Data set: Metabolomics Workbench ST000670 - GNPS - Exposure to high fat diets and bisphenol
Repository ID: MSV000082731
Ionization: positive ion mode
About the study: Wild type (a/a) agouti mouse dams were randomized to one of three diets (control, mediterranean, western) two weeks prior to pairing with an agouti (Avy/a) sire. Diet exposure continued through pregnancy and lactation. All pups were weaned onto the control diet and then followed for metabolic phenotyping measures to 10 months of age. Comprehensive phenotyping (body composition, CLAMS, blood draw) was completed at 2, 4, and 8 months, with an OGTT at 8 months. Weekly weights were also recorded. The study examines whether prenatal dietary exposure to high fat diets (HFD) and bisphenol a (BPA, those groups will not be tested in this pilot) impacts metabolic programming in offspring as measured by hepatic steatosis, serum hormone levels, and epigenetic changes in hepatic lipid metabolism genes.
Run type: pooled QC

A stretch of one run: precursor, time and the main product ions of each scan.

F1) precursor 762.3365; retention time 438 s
|m/z|Relative intensity|
|---:|---:|
|124.999|5|
|184.073|100|
|184.960|6|
|510.355|4|
|579.534|4|
|760.159|15|

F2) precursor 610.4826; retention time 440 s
|m/z|Relative intensity|
|---:|---:|
|215.142|12|
|223.051|60|
|241.062|11|
|271.206|27|
|279.115|100|
|297.126|17|
|335.176|19|
|343.085|14|
|369.351|17|
|605.313|82|

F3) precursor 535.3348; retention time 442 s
|m/z|Relative intensity|
|---:|---:|
|143.016|19|
|235.051|4|
|291.116|5|
|329.214|45|
|479.258|7|
|515.412|100|
|518.433|5|
|532.382|6|
|532.445|15|
|535.335|86|

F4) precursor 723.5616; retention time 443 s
|m/z|Relative intensity|
|---:|---:|
|337.274|61|
|515.411|6|
|535.334|13|
|580.542|23|
|581.541|24|
|582.543|100|
|599.504|49|
|617.518|36|
|634.542|45|
|723.563|80|

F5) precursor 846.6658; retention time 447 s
|m/z|Relative intensity|
|---:|---:|
|184.073|13|
|788.618|100|
|833.650|8|
|846.664|24|

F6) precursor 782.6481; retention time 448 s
|m/z|Relative intensity|
|---:|---:|
|184.073|50|
|264.269|27|
|584.577|13|
|602.588|45|
|613.556|20|
|620.598|6|
|641.578|11|
|754.575|14|
|764.642|100|
|782.646|35|

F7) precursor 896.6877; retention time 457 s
|m/z|Relative intensity|
|---:|---:|
|184.073|15|
|773.653|28|
|838.633|100|
|896.687|27|

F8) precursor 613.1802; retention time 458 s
|m/z|Relative intensity|
|---:|---:|
|313.274|21|
|337.275|18|
|355.071|27|
|356.071|11|
|357.069|14|
|358.069|15|
|575.504|47|
|610.185|54|
|610.542|20|
|613.184|100|

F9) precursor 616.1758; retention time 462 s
|m/z|Relative intensity|
|---:|---:|
|557.157|2|
|557.178|7|
|616.176|100|

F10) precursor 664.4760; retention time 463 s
|m/z|Relative intensity|
|---:|---:|
|339.290|72|
|495.264|24|
|496.270|51|
|551.327|19|
|552.331|61|
|601.519|48|
|608.393|100|
|636.554|24|
|643.531|18|
|660.557|37|

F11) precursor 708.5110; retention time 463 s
|m/z|Relative intensity|
|---:|---:|
|495.266|14|
|496.270|5|
|551.328|22|
|552.332|6|
|607.390|32|
|608.396|6|
|663.455|60|
|664.456|14|
|685.436|52|
|708.511|100|

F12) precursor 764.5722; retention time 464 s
|m/z|Relative intensity|
|---:|---:|
|102.128|6|
|184.072|6|
|369.351|3|
|495.266|3|
|551.331|4|
|607.389|4|
|663.457|10|
|708.510|7|
|734.574|10|
|750.557|100|

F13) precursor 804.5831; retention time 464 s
|m/z|Relative intensity|
|---:|---:|
|184.072|10|
|385.273|22|
|420.324|10|
|621.487|2|
|663.572|5|
|745.479|2|
|750.558|9|
|764.598|12|
|798.634|20|
|804.589|100|

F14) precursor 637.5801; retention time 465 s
|m/z|Relative intensity|
|---:|---:|
|337.274|33|
|338.278|37|
|339.290|34|
|340.293|36|
|429.372|5|
|515.413|6|
|532.530|3|
|602.525|100|
|620.534|30|

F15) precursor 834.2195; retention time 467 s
|m/z|Relative intensity|
|---:|---:|
|184.073|46|
|638.584|10|
|651.534|9|
|762.577|20|
|763.603|13|
|775.520|9|
|802.632|83|
|817.195|10|
|821.650|100|
|834.220|10|

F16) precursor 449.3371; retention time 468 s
|m/z|Relative intensity|
|---:|---:|
|59.062|15|
|149.023|100|
|167.032|7|
|209.081|5|
|279.157|11|
|391.284|29|
|449.338|7|

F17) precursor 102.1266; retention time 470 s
|m/z|Relative intensity|
|---:|---:|
|60.047|75|
|60.084|29|
|84.080|2|
|102.128|100|

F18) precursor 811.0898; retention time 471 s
|m/z|Relative intensity|
|---:|---:|
|184.073|98|
|185.077|7|
|626.585|62|
|627.585|10|
|668.596|8|
|750.576|100|
|751.582|18|
|787.605|6|
|787.668|72|
|809.581|31|

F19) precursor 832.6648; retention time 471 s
|m/z|Relative intensity|
|---:|---:|
|184.073|21|
|691.606|6|
|774.636|5|
|809.649|7|
|810.596|7|
|811.604|23|
|811.672|5|
|813.691|7|
|824.652|100|
|832.672|6|

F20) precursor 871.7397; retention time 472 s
|m/z|Relative intensity|
|---:|---:|
|184.073|32|
|652.602|5|
|776.593|8|
|790.629|8|
|812.566|3|
|813.685|100|
|835.669|24|
|848.648|70|
|871.733|14|

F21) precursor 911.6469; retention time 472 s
|m/z|Relative intensity|
|---:|---:|
|184.073|12|
|776.595|3|
|812.574|3|
|813.609|4|
|813.685|100|
|835.666|6|
|848.655|15|
|871.641|21|
|871.740|7|
|911.651|100|

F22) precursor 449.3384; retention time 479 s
|m/z|Relative intensity|
|---:|---:|
|59.062|77|
|383.332|100|
|449.337|64|

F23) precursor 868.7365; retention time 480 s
|m/z|Relative intensity|
|---:|---:|
|59.062|4|
|184.073|26|
|185.077|3|
|264.269|2|
|449.344|5|
|630.621|5|
|792.669|12|
|810.599|68|
|810.679|4|
|868.731|100|

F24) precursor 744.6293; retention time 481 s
|m/z|Relative intensity|
|---:|---:|
|184.073|39|
|313.276|7|
|339.291|8|
|495.266|14|
|551.329|18|
|577.519|32|
|607.392|23|
|612.553|10|
|663.454|55|
|744.626|100|

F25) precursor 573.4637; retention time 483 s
|m/z|Relative intensity|
|---:|---:|
|59.063|18|
|59.073|4|
|59.082|6|
|149.026|19|
|149.036|6|
|279.158|8|
|391.281|100|
|391.302|24|
|478.388|43|
|573.464|12|

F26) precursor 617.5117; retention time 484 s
|m/z|Relative intensity|
|---:|---:|
|231.098|4|
|264.268|3|
|369.349|10|
|558.557|1|
|576.571|10|
|577.451|3|
|577.524|3|
|599.445|21|
|599.514|1|
|617.511|100|

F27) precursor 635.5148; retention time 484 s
|m/z|Relative intensity|
|---:|---:|
|369.351|5|
|576.570|5|
|599.443|12|
|617.182|10|
|617.511|100|
|635.513|7|

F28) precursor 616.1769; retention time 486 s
|m/z|Relative intensity|
|---:|---:|
|149.022|37|
|369.349|6|
|391.283|31|
|413.265|50|
|429.305|7|
|429.373|30|
|436.344|39|
|557.163|9|
|599.451|6|
|616.181|100|

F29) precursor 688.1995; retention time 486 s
|m/z|Relative intensity|
|---:|---:|
|239.096|9|
|285.010|7|
|299.062|8|
|355.071|17|
|359.029|48|
|429.089|33|
|431.089|9|
|433.088|8|
|684.205|63|
|688.202|100|

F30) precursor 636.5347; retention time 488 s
|m/z|Relative intensity|
|---:|---:|
|223.134|5|
|369.352|15|
|550.627|100|
|591.479|4|
|618.623|5|
|636.537|24|

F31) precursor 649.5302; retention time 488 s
|m/z|Relative intensity|
|---:|---:|
|59.062|14|
|223.131|4|
|264.264|3|
|369.353|18|
|532.360|3|
|550.628|100|
|631.625|7|
|636.472|4|
|636.536|33|
|649.535|41|

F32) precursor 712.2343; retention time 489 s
|m/z|Relative intensity|
|---:|---:|
|369.359|14|
|550.622|20|
|550.642|8|
|636.519|7|
|649.539|7|
|666.605|58|
|666.640|20|
|679.596|59|
|679.657|20|
|712.234|100|

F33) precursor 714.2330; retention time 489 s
|m/z|Relative intensity|
|---:|---:|
|369.352|15|
|439.338|10|
|550.624|9|
|649.528|11|
|666.601|25|
|679.452|10|
|679.602|25|
|697.593|9|
|712.236|100|
|714.237|61|

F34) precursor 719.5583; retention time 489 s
|m/z|Relative intensity|
|---:|---:|
|351.216|13|
|369.352|74|
|659.492|13|
|666.613|34|
|679.600|41|
|712.240|100|
|712.570|17|
|714.230|69|
|714.263|17|
|714.604|41|

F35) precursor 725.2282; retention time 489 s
|m/z|Relative intensity|
|---:|---:|
|59.063|21|
|369.351|25|
|659.501|10|
|666.606|12|
|712.236|31|
|714.236|23|
|714.596|17|
|719.505|11|
|719.561|100|
|725.231|57|

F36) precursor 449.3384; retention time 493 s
|m/z|Relative intensity|
|---:|---:|
|59.062|100|
|149.023|31|
|177.042|12|
|195.016|14|
|195.054|13|
|219.054|31|
|237.068|12|
|237.100|8|
|279.093|31|
|449.343|11|

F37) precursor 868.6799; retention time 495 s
|m/z|Relative intensity|
|---:|---:|
|184.072|18|
|810.595|4|
|820.662|19|
|852.685|74|
|868.678|100|

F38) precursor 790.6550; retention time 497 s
|m/z|Relative intensity|
|---:|---:|
|184.073|44|
|339.287|7|
|622.614|5|
|629.545|9|
|640.620|15|
|662.602|26|
|664.597|10|
|669.543|100|
|669.622|6|
|773.649|3|

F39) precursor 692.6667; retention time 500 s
|m/z|Relative intensity|
|---:|---:|
|59.062|14|
|383.315|13|
|411.347|24|
|439.379|10|
|467.410|18|
|628.427|6|
|628.483|6|
|628.548|44|
|675.575|5|
|692.668|100|

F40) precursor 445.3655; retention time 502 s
|m/z|Relative intensity|
|---:|---:|
|149.022|53|
|209.081|6|
|279.163|30|
|391.285|71|
|413.267|61|
|413.292|11|
|428.389|14|
|429.370|56|
|436.343|100|
|445.362|7|

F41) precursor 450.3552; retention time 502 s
|m/z|Relative intensity|
|---:|---:|
|59.063|92|
|149.025|29|
|165.091|11|
|249.175|14|
|289.281|22|
|391.284|82|
|413.264|100|
|429.372|18|
|436.340|71|
|445.343|41|

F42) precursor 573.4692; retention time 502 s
|m/z|Relative intensity|
|---:|---:|
|59.063|23|
|149.058|48|
|163.111|20|
|167.068|13|
|219.176|13|
|419.350|100|
|475.412|93|
|548.498|64|
|556.370|12|
|573.465|34|

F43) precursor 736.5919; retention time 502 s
|m/z|Relative intensity|
|---:|---:|
|351.214|30|
|369.353|100|
|419.353|31|
|475.416|48|
|548.496|36|
|573.454|16|
|573.475|31|
|618.167|23|
|701.553|21|
|736.582|87|

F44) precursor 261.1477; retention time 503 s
|m/z|Relative intensity|
|---:|---:|
|98.976|100|
|134.996|46|
|158.008|39|
|159.013|81|
|178.046|69|
|195.058|47|
|196.016|87|
|196.059|32|
|201.060|22|
|205.116|33|

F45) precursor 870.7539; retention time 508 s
|m/z|Relative intensity|
|---:|---:|
|184.072|12|
|783.575|3|
|802.667|100|
|812.617|3|

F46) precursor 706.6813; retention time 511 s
|m/z|Relative intensity|
|---:|---:|
|59.062|15|
|264.268|1|
|495.265|2|
|551.331|1|
|607.389|2|
|630.621|4|
|663.454|5|
|670.610|10|
|680.668|20|
|706.684|100|

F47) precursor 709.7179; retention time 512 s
|m/z|Relative intensity|
|---:|---:|
|88.113|8|
|161.131|4|
|295.226|6|
|369.352|100|
|622.610|5|
|630.621|16|
|654.638|18|
|663.575|11|
|698.606|47|
|709.718|17|

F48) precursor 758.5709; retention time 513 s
|m/z|Relative intensity|
|---:|---:|
|184.073|37|
|281.052|13|
|299.062|66|
|355.071|22|
|359.030|30|
|415.038|20|
|429.091|35|
|503.109|55|
|727.564|89|
|758.573|100|

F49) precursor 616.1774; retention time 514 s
|m/z|Relative intensity|
|---:|---:|
|149.023|26|
|252.268|5|
|264.269|61|
|279.161|6|
|282.279|11|
|391.291|19|
|557.159|10|
|604.535|22|
|604.607|100|
|616.180|52|

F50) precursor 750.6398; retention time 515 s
|m/z|Relative intensity|
|---:|---:|
|88.112|2|
|319.224|2|
|369.351|44|
|671.560|5|
|671.614|9|
|687.567|11|
|728.591|2|
|746.545|2|
|746.601|16|
|750.636|100|

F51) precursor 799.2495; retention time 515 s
|m/z|Relative intensity|
|---:|---:|
|59.062|21|
|369.350|13|
|391.284|1|
|671.551|2|
|671.618|3|
|687.573|3|
|746.599|3|
|750.568|4|
|750.641|47|
|799.248|100|

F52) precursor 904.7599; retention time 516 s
|m/z|Relative intensity|
|---:|---:|
|184.073|15|
|575.503|6|
|613.484|7|
|745.597|5|
|799.250|10|
|828.682|19|
|852.683|100|
|869.722|9|
|904.754|57|

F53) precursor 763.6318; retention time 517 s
|m/z|Relative intensity|
|---:|---:|
|59.062|11|
|184.073|4|
|301.060|4|
|302.062|3|
|506.113|3|
|703.567|27|
|739.568|4|
|739.636|13|
|743.543|38|
|763.635|100|

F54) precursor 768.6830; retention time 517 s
|m/z|Relative intensity|
|---:|---:|
|88.112|5|
|184.073|6|
|301.062|7|
|703.571|15|
|743.543|24|
|763.223|51|
|763.634|100|
|764.177|19|
|764.219|44|
|768.690|22|

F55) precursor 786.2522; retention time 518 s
|m/z|Relative intensity|
|---:|---:|
|184.074|44|
|703.564|5|
|743.548|4|
|763.221|12|
|763.635|28|
|764.174|5|
|764.217|11|
|768.557|5|
|768.694|9|
|786.256|100|

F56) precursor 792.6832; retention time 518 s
|m/z|Relative intensity|
|---:|---:|
|88.113|5|
|184.073|14|
|763.637|6|
|786.257|38|
|786.602|100|
|792.685|41|

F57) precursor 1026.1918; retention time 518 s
|m/z|Relative intensity|
|---:|---:|
|728.925|5|
|742.977|6|
|786.605|8|
|792.686|11|
|817.000|11|
|905.069|25|
|923.079|4|
|993.138|33|
|1009.172|8|
|1026.199|100|

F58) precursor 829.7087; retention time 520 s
|m/z|Relative intensity|
|---:|---:|
|184.073|23|
|185.076|1|
|301.059|1|
|762.221|15|
|762.599|5|
|829.710|100|

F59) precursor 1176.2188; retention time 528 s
|m/z|Relative intensity|
|---:|---:|
|369.352|11|
|579.537|7|
|746.608|12|
|876.960|11|
|965.033|32|
|1053.104|66|
|1069.132|84|
|1071.112|13|
|1159.188|18|
|1176.213|100|

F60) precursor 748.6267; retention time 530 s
|m/z|Relative intensity|
|---:|---:|
|359.219|13|
|369.352|4|
|727.564|100|
|748.623|10|

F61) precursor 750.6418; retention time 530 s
|m/z|Relative intensity|
|---:|---:|
|359.218|7|
|369.351|14|
|727.560|100|
|748.623|24|
|750.638|74|

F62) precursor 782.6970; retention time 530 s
|m/z|Relative intensity|
|---:|---:|
|184.073|40|
|369.351|4|
|616.177|4|
|723.498|4|
|727.565|20|
|748.628|5|
|750.562|7|
|750.636|29|
|763.630|100|
|782.689|6|

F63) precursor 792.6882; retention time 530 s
|m/z|Relative intensity|
|---:|---:|
|88.112|31|
|184.072|16|
|385.271|5|
|649.644|5|
|750.632|10|
|763.600|7|
|763.637|22|
|782.568|89|
|790.647|100|
|792.681|92|

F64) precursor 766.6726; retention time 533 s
|m/z|Relative intensity|
|---:|---:|
|88.113|17|
|184.072|12|
|725.547|6|
|737.620|16|
|761.597|100|
|766.670|77|

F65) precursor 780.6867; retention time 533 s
|m/z|Relative intensity|
|---:|---:|
|102.128|4|
|597.482|13|
|721.480|17|
|725.551|6|
|737.622|10|
|745.632|6|
|761.598|50|
|766.583|33|
|766.669|100|
|780.684|33|

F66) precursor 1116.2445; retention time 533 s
|m/z|Relative intensity|
|---:|---:|
|721.478|11|
|725.549|16|
|761.609|10|
|766.668|20|
|780.551|63|
|780.685|21|
|905.061|21|
|993.134|29|
|1009.171|27|
|1116.244|100|

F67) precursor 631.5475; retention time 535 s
|m/z|Relative intensity|
|---:|---:|
|135.117|6|
|147.116|7|
|161.132|7|
|263.199|14|
|363.170|8|
|369.353|100|
|475.291|6|
|478.389|22|
|492.333|7|
|492.406|34|

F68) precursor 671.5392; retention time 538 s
|m/z|Relative intensity|
|---:|---:|
|252.269|6|
|264.269|61|
|282.279|9|
|285.182|3|
|303.194|4|
|602.625|3|
|614.625|11|
|632.634|100|
|650.646|15|
|671.539|94|

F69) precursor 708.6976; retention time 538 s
|m/z|Relative intensity|
|---:|---:|
|59.062|15|
|369.355|2|
|409.331|2|
|435.349|2|
|575.503|2|
|632.634|8|
|650.648|2|
|663.458|1|
|671.537|34|
|708.699|100|

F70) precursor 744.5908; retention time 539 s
|m/z|Relative intensity|
|---:|---:|
|184.071|4|
|197.079|4|
|369.351|22|
|575.507|3|
|603.534|3|
|671.542|7|
|708.500|4|
|708.616|18|
|708.698|100|
|744.593|30|

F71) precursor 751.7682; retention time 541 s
|m/z|Relative intensity|
|---:|---:|
|102.128|9|
|369.350|27|
|398.391|4|
|647.457|8|
|672.625|100|
|710.381|83|
|711.381|49|
|748.577|4|
|748.621|46|
|751.767|23|

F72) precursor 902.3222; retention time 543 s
|m/z|Relative intensity|
|---:|---:|
|88.113|11|
|786.601|4|
|860.276|4|
|873.267|100|
|873.711|8|
|902.320|23|

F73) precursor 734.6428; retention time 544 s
|m/z|Relative intensity|
|---:|---:|
|88.113|18|
|184.072|27|
|369.349|2|
|383.368|11|
|435.345|2|
|437.359|6|
|601.525|2|
|616.168|4|
|717.599|3|
|734.642|100|

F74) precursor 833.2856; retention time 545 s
|m/z|Relative intensity|
|---:|---:|
|239.094|15|
|281.051|10|
|299.062|31|
|300.063|16|
|355.071|100|
|356.072|76|
|429.090|14|
|430.090|16|
|503.108|11|
|504.109|18|

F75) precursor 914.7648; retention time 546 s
|m/z|Relative intensity|
|---:|---:|
|184.073|7|
|597.489|14|
|599.503|18|
|601.520|9|
|846.689|8|
|879.745|95|
|880.549|3|
|880.718|100|
|897.750|5|

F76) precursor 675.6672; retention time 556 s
|m/z|Relative intensity|
|---:|---:|
|360.352|51|
|640.628|100|
|641.691|8|
|641.913|4|
|642.072|4|
|642.281|13|
|642.478|8|
|642.668|5|
|658.641|6|
|675.666|12|

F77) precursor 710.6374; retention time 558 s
|m/z|Relative intensity|
|---:|---:|
|243.212|4|
|259.244|3|
|367.337|18|
|369.353|100|
|642.635|25|
|671.577|16|
|706.616|12|
|710.638|17|

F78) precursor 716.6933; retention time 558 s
|m/z|Relative intensity|
|---:|---:|
|59.063|63|
|367.339|7|
|369.351|44|
|577.519|7|
|642.637|21|
|671.585|13|
|706.616|10|
|710.560|16|
|710.639|20|
|716.695|100|

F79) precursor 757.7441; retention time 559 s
|m/z|Relative intensity|
|---:|---:|
|100.111|28|
|184.073|32|
|369.357|38|
|697.589|66|
|716.690|54|
|734.562|81|
|734.643|55|
|745.626|100|
|745.724|67|
|757.744|77|

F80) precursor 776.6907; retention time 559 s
|m/z|Relative intensity|
|---:|---:|
|184.073|14|
|697.593|38|
|716.683|11|
|734.564|14|
|734.653|22|
|745.628|15|
|757.615|100|
|757.745|25|
|758.212|10|
|758.576|25|

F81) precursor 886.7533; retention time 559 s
|m/z|Relative intensity|
|---:|---:|
|575.503|31|
|587.471|11|
|589.481|29|
|613.489|51|
|697.595|23|
|757.618|61|
|757.745|27|
|758.567|16|
|869.727|100|
|886.759|60|

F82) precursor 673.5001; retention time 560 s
|m/z|Relative intensity|
|---:|---:|
|303.231|5|
|358.340|15|
|369.353|16|
|370.355|20|
|371.357|15|
|638.617|100|
|639.622|12|
|640.635|7|
|656.316|3|

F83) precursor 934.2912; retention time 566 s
|m/z|Relative intensity|
|---:|---:|
|613.481|2|
|895.745|3|
|912.240|52|
|912.768|7|
|934.293|100|

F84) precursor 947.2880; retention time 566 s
|m/z|Relative intensity|
|---:|---:|
|59.062|5|
|934.293|15|
|934.639|1|
|934.749|2|
|934.817|2|
|947.290|100|

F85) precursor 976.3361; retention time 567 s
|m/z|Relative intensity|
|---:|---:|
|88.113|4|
|947.290|100|
|947.769|24|
|947.851|4|
|976.343|11|

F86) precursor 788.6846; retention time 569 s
|m/z|Relative intensity|
|---:|---:|
|102.128|7|
|184.073|48|
|369.353|14|
|489.394|8|
|491.409|20|
|599.506|7|
|601.520|18|
|687.568|12|
|771.651|5|
|788.680|100|

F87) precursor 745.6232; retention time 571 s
|m/z|Relative intensity|
|---:|---:|
|59.062|11|
|277.216|1|
|295.226|2|
|369.352|7|
|663.573|2|
|687.558|1|
|708.630|21|
|709.553|1|
|743.243|1|
|745.625|100|

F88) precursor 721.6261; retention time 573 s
|m/z|Relative intensity|
|---:|---:|
|59.062|13|
|341.211|8|
|369.352|4|
|439.379|10|
|495.442|6|
|685.552|8|
|709.554|79|
|712.573|24|
|712.648|16|
|721.627|100|

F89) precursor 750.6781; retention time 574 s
|m/z|Relative intensity|
|---:|---:|
|88.113|26|
|549.495|3|
|685.555|2|
|709.556|20|
|712.574|8|
|712.648|7|
|721.475|19|
|721.628|70|
|748.151|3|
|750.678|100|

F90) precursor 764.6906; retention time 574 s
|m/z|Relative intensity|
|---:|---:|
|467.410|11|
|493.426|17|
|575.507|13|
|579.536|12|
|617.178|13|
|709.558|11|
|721.624|26|
|750.562|48|
|750.678|89|
|764.682|100|

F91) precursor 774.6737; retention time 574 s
|m/z|Relative intensity|
|---:|---:|
|88.112|22|
|184.073|12|
|493.424|12|
|575.504|12|
|750.553|13|
|750.681|10|
|764.573|12|
|764.612|19|
|764.676|70|
|774.677|100|

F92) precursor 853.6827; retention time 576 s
|m/z|Relative intensity|
|---:|---:|
|59.062|5|
|184.073|6|
|543.440|15|
|599.505|28|
|812.596|6|
|817.610|43|
|823.680|11|
|840.613|6|
|840.704|100|
|853.687|62|

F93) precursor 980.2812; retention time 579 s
|m/z|Relative intensity|
|---:|---:|
|281.053|5|
|299.064|9|
|355.072|14|
|359.030|4|
|415.039|4|
|429.091|21|
|503.110|18|
|963.256|3|
|963.732|7|
|980.279|100|

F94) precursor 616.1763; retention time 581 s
|m/z|Relative intensity|
|---:|---:|
|195.018|7|
|279.091|12|
|307.119|4|
|363.173|7|
|419.237|5|
|475.301|13|
|492.402|25|
|498.150|7|
|557.170|12|
|616.177|100|

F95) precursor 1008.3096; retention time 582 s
|m/z|Relative intensity|
|---:|---:|
|595.472|3|
|601.519|3|
|603.535|4|
|617.514|9|
|810.601|8|
|899.766|6|
|916.740|32|
|916.794|13|
|963.727|5|
|1008.312|100|

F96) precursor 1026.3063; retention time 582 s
|m/z|Relative intensity|
|---:|---:|
|59.062|3|
|916.746|15|
|963.735|4|
|1008.307|100|
|1008.784|5|
|1026.307|63|

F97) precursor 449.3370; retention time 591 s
|m/z|Relative intensity|
|---:|---:|
|59.061|24|
|59.072|7|
|149.023|42|
|165.091|18|
|167.034|7|
|279.155|7|
|391.288|42|
|429.373|100|
|436.340|25|
|449.340|21|

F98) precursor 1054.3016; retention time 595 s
|m/z|Relative intensity|
|---:|---:|
|221.085|4|
|281.052|5|
|299.062|7|
|355.071|21|
|415.038|3|
|429.090|14|
|503.109|13|
|577.127|4|
|1037.272|6|
|1054.296|100|

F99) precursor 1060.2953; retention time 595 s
|m/z|Relative intensity|
|---:|---:|
|239.095|4|
|299.063|8|
|355.071|15|
|357.069|2|
|359.029|5|
|415.038|3|
|429.090|8|
|503.108|6|
|1054.298|29|
|1060.290|100|

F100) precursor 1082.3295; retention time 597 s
|m/z|Relative intensity|
|---:|---:|
|299.063|3|
|355.067|3|
|357.068|4|
|973.726|28|
|973.801|4|
|1042.271|3|
|1059.295|100|
|1082.330|24|
